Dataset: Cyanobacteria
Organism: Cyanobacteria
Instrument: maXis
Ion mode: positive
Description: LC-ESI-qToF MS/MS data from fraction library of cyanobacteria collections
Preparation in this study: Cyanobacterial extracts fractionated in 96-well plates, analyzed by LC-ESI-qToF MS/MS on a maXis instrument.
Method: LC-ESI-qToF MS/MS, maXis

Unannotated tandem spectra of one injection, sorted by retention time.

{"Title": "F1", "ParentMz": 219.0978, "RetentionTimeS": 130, "peak_list": [[134.9579, 607], [140.9958, 214], [150.9501, 116], [159.0091, 195], [162.9767, 173], [178.9474, 999], [179.9418, 112], [180.9843, 135], [194.9483, 128], [196.9568, 277], [198.9581, 183], [201.0036, 146], [217.1069, 912], [219.1009, 467]]}

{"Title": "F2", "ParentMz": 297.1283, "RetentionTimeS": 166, "peak_list": [[101.0068, 59], [133.0958, 60], [219.1001, 999], [220.1077, 154], [235.0557, 59], [237.1109, 125], [247.1134, 58], [257.2461, 81], [262.0433, 66], [274.0474, 62], [295.1172, 114], [295.1490, 100], [295.1790, 63], [297.1319, 130]]}

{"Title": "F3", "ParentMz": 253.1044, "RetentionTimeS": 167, "peak_list": [[91.0554, 45], [107.0417, 54], [133.0652, 53], [155.9490, 51], [175.0688, 71], [185.1181, 57], [193.0826, 146], [196.0788, 52], [197.1161, 103], [206.0579, 49], [215.1390, 49], [228.0645, 47], [251.1285, 96], [253.1047, 999]]}

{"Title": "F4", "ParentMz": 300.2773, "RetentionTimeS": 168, "peak_list": [[96.0553, 42], [140.1439, 63], [165.0204, 47], [219.0989, 106], [220.1044, 147], [222.0276, 51], [237.0949, 46], [238.1122, 67], [240.0392, 43], [263.7402, 70], [269.0992, 58], [275.1916, 52], [298.1277, 46], [300.2787, 999]]}

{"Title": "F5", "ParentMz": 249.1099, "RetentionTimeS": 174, "peak_list": [[83.9502, 13], [122.0629, 12], [153.0505, 19], [173.1259, 13], [177.0040, 12], [180.9812, 12], [185.0813, 19], [208.0909, 12], [231.1364, 14], [231.2032, 12], [237.1205, 20], [247.0915, 13], [247.1270, 16], [249.1109, 999]]}

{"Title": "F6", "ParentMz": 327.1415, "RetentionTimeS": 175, "peak_list": [[121.0470, 53], [162.0549, 63], [167.0714, 45], [177.1237, 43], [197.1203, 44], [213.0740, 44], [219.0999, 59], [223.0965, 143], [243.1007, 47], [249.1111, 148], [249.1481, 80], [251.1196, 43], [325.1650, 125], [327.1415, 999]]}

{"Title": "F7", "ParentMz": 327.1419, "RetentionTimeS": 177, "peak_list": [[133.0924, 38], [163.0527, 39], [178.0855, 40], [190.0854, 46], [203.0807, 47], [213.0781, 45], [213.1006, 43], [223.0924, 151], [249.1116, 157], [250.1062, 56], [287.1231, 52], [309.1797, 43], [325.1697, 49], [327.1418, 999]]}

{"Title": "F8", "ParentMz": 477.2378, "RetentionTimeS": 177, "peak_list": [[147.1146, 67], [159.1206, 67], [219.1323, 89], [240.0698, 71], [244.0945, 71], [249.1087, 999], [249.1669, 67], [250.1131, 328], [251.1120, 88], [253.9887, 67], [321.2614, 75], [327.1587, 80], [356.1494, 71], [477.2377, 399]]}

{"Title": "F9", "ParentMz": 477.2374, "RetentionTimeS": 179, "peak_list": [[249.1098, 999], [250.1120, 186], [251.1167, 55], [477.2392, 157]]}

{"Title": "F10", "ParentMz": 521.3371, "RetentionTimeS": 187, "peak_list": [[135.0842, 55], [276.2207, 68], [277.1822, 52], [289.1529, 59], [359.2584, 72], [361.2797, 135], [373.2826, 354], [374.2907, 95], [422.2514, 62], [423.2692, 112], [480.2621, 59], [519.2599, 77], [519.2901, 157], [521.3388, 999]]}

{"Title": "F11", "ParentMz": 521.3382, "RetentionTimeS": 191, "peak_list": [[151.0967, 15], [162.0854, 13], [246.1853, 18], [262.2124, 17], [276.2307, 22], [347.2678, 18], [361.2787, 28], [362.2855, 25], [373.2817, 240], [374.2882, 84], [423.2653, 90], [424.2664, 17], [519.2628, 18], [521.3381, 999]]}

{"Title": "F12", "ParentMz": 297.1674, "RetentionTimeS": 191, "peak_list": [[172.9737, 73], [185.1348, 84], [198.1854, 84], [206.1660, 83], [207.0641, 72], [219.2086, 85], [219.9989, 72], [232.0931, 72], [255.0931, 84], [255.1217, 72], [295.1143, 110], [295.1504, 105], [295.1872, 147], [297.1678, 999]]}

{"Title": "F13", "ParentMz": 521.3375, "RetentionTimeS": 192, "peak_list": [[123.0650, 20], [162.0890, 20], [192.1368, 20], [359.2716, 27], [360.2766, 49], [361.2809, 118], [373.2820, 395], [374.2856, 111], [375.2886, 22], [423.2639, 144], [424.2640, 44], [425.2741, 20], [519.2524, 26], [521.3378, 999]]}

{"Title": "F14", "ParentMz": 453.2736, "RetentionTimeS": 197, "peak_list": [[162.0862, 79], [164.1049, 80], [185.0918, 110], [187.1168, 86], [235.1765, 84], [264.1183, 76], [276.2332, 80], [303.1565, 80], [333.9566, 87], [349.2091, 80], [359.2659, 155], [373.2860, 125], [451.2517, 109], [453.2767, 999]]}

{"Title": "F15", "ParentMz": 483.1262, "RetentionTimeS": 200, "peak_list": [[163.1160, 115], [199.0990, 106], [211.0977, 104], [223.1370, 115], [233.1521, 113], [237.1095, 113], [283.0929, 137], [283.1230, 146], [351.0674, 124], [357.6523, 113], [463.3830, 113], [480.5047, 122], [481.2559, 146], [483.1231, 999]]}

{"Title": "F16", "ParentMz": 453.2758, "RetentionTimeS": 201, "peak_list": [[136.0752, 12], [151.0968, 17], [152.1026, 13], [164.1033, 20], [190.1212, 29], [206.1496, 30], [246.1815, 18], [262.2146, 20], [276.2284, 15], [359.2677, 45], [360.2728, 16], [373.2820, 19], [374.2882, 18], [453.2756, 999]]}

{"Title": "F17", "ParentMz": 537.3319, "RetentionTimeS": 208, "peak_list": [[152.0743, 73], [177.0911, 71], [187.0350, 83], [206.1547, 105], [246.1911, 76], [261.2060, 78], [278.2065, 103], [308.8612, 80], [321.2443, 188], [373.2780, 108], [406.0378, 71], [439.2624, 88], [440.2633, 90], [537.3350, 999]]}

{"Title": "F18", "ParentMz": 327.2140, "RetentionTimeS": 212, "peak_list": [[131.0829, 94], [190.0428, 90], [210.1591, 85], [217.1963, 94], [225.0924, 92], [251.0979, 81], [261.0223, 81], [261.1027, 81], [265.1599, 87], [267.0556, 81], [285.2685, 97], [286.3160, 87], [291.1917, 115], [327.2134, 999]]}

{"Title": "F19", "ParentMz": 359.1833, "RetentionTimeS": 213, "peak_list": [[119.0085, 89], [164.0729, 86], [173.1044, 95], [179.0370, 104], [228.0666, 97], [228.1477, 82], [232.7664, 88], [235.0640, 82], [271.0800, 88], [287.1584, 82], [297.1551, 102], [330.1304, 95], [331.1363, 91], [359.1838, 999]]}

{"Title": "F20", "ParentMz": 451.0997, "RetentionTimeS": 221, "peak_list": [[105.0723, 56], [117.0567, 57], [199.0181, 58], [199.0939, 59], [218.9996, 95], [224.2027, 85], [320.1961, 57], [328.0413, 56], [361.9185, 53], [385.7452, 59], [423.4994, 56], [448.0825, 57], [449.2507, 154], [451.1015, 999]]}

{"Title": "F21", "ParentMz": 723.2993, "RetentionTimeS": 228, "peak_list": [[296.1275, 58], [316.1674, 63], [317.0986, 69], [324.1496, 67], [327.2271, 58], [437.1921, 251], [438.2002, 103], [439.2026, 65], [451.0994, 999], [452.1052, 304], [453.0996, 136], [453.2201, 65], [496.2699, 62], [625.3531, 59]]}

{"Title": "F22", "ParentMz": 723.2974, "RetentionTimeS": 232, "peak_list": [[117.0696, 71], [187.1522, 74], [259.0528, 84], [281.2852, 99], [284.1727, 82], [295.1933, 144], [306.1921, 82], [339.1438, 133], [424.0442, 84], [451.0986, 999], [452.0998, 372], [453.1084, 107], [465.2149, 82], [584.6578, 96]]}

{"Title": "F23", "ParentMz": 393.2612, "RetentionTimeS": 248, "peak_list": [[139.0349, 97], [145.0223, 92], [171.0375, 92], [189.1253, 104], [193.1196, 160], [207.1702, 93], [210.0961, 95], [278.2063, 307], [293.1343, 95], [295.1786, 90], [317.1410, 106], [334.2072, 95], [345.1797, 95], [393.2619, 999]]}

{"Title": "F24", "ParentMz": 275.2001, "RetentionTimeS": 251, "peak_list": [[127.0378, 840], [136.9893, 724], [137.0616, 739], [159.1129, 695], [163.1517, 666], [187.1546, 652], [197.1861, 637], [229.1529, 695], [250.1185, 782], [255.9392, 840], [261.0579, 680], [261.1125, 652], [263.1357, 999], [273.1548, 739]]}

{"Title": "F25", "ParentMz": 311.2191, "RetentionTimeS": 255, "peak_list": [[97.1210, 92], [99.0582, 83], [175.1161, 86], [197.1167, 81], [201.1319, 80], [207.1762, 87], [212.1607, 80], [259.0977, 102], [271.0677, 81], [287.1120, 83], [291.6784, 87], [309.1341, 182], [309.2074, 90], [311.2207, 999]]}

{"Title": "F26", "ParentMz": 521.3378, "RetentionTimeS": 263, "peak_list": [[276.2343, 44], [321.2505, 159], [322.2547, 61], [373.2822, 71], [376.2917, 50], [439.2597, 999], [440.2632, 276], [441.2601, 132], [442.2636, 69], [521.3365, 543]]}

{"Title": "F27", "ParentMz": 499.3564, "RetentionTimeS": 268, "peak_list": [[61.0136, 56], [164.1063, 70], [197.2020, 306], [198.1876, 261], [199.1905, 54], [241.0882, 73], [280.2081, 57], [281.2582, 892], [282.2606, 303], [322.1464, 55], [337.2810, 115], [399.2674, 999], [400.2709, 364], [401.2688, 71]]}

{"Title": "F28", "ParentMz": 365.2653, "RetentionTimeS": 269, "peak_list": [[111.9572, 85], [143.0830, 92], [191.0676, 132], [251.1361, 104], [253.1108, 94], [265.1765, 83], [269.2064, 88], [294.9119, 102], [312.9204, 87], [321.1577, 124], [335.1936, 90], [338.1400, 92], [363.2485, 118], [365.2671, 999]]}

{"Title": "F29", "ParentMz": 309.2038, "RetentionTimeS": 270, "peak_list": [[107.0497, 70], [161.0944, 64], [164.0754, 73], [208.0273, 67], [225.0110, 93], [228.1209, 83], [238.8994, 67], [267.1795, 70], [273.1934, 64], [277.1884, 64], [286.0815, 71], [295.1681, 70], [307.1843, 70], [309.2040, 999]]}

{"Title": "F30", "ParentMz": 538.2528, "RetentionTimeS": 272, "peak_list": [[148.0742, 90], [164.0490, 90], [193.1044, 87], [223.1295, 127], [310.9663, 93], [323.0879, 93], [364.0894, 187], [455.2401, 418], [488.2037, 103], [498.4824, 175], [520.2398, 151], [535.3243, 108], [536.2387, 340], [538.2543, 999]]}
